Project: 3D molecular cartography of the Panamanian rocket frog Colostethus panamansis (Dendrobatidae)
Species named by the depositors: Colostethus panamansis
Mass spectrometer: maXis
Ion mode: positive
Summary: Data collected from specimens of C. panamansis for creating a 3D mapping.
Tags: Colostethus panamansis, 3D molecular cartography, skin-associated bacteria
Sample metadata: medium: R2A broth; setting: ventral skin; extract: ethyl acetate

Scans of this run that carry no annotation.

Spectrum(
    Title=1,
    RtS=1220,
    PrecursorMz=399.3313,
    data=[(234.1095,28),(236.1248,30),(269.1884,26),(283.2509,24),(291.1659,83),(292.1629,27),(296.2886,45),(336.2270,100),(338.2370,28),(378.4207,24)]
)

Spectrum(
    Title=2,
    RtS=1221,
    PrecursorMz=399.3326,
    data=[(128.1050,18),(178.1316,18),(191.0073,18),(215.1045,18),(236.1080,22),(291.1678,78),(336.2275,100),(355.2152,19),(396.3563,23),(397.2267,23)]
)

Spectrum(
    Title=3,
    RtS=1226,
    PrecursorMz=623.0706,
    data=[(331.9575,12),(351.9614,9),(393.9687,21),(413.9754,16),(415.9724,17),(455.9862,18),(475.9933,29),(477.9890,32),(540.0051,100),(558.0165,35)]
)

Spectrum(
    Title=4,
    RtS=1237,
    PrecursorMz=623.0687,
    data=[(331.9526,14),(393.9702,24),(413.9771,15),(415.9696,15),(455.9854,22),(475.9939,20),(477.9877,37),(540.0059,100),(541.0048,13),(558.0135,34)]
)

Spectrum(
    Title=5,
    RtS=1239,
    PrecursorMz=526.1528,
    data=[(152.0582,100),(153.0575,11),(166.0827,10),(194.0653,28),(278.0874,15),(296.0960,21),(314.1091,49),(315.1119,15),(371.0889,10),(387.8772,9)]
)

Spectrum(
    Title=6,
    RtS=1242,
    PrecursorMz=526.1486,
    data=[(152.0562,100),(153.0587,12),(164.0538,9),(176.0565,20),(194.0648,35),(195.0681,8),(278.0894,24),(296.1037,15),(314.1100,87),(348.9644,9)]
)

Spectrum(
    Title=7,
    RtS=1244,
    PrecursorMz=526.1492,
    data=[(152.0560,100),(176.0567,19),(194.0664,41),(218.0651,14),(260.0743,21),(278.0906,23),(296.1002,12),(297.1082,6),(314.1090,60),(315.1156,9)]
)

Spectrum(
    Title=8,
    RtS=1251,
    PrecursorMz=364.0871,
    data=[(120.0473,9),(136.0098,9),(152.0571,100),(170.0761,10),(196.9509,10),(203.9901,9),(206.9167,12),(229.0372,13),(256.9056,9),(303.9485,13)]
)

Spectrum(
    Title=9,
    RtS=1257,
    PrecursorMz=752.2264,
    data=[(152.0568,47),(181.1085,8),(194.0838,11),(314.1102,100),(315.1144,20),(325.0000,9),(536.8208,9),(571.7968,8),(618.1482,10),(622.0263,14)]
)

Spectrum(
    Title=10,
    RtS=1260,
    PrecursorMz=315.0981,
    data=[(97.0335,11),(118.0929,4),(135.0410,7),(149.0666,9),(152.0650,100),(153.0483,20),(182.9354,5),(204.1920,5),(261.8541,6),(312.9146,5)]
)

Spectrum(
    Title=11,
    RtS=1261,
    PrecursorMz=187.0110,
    data=[(98.9910,100),(116.9691,8),(132.9716,8),(134.9481,14),(140.1036,8),(141.0032,18),(148.9747,6),(165.0341,7),(165.9670,7),(182.9214,7)]
)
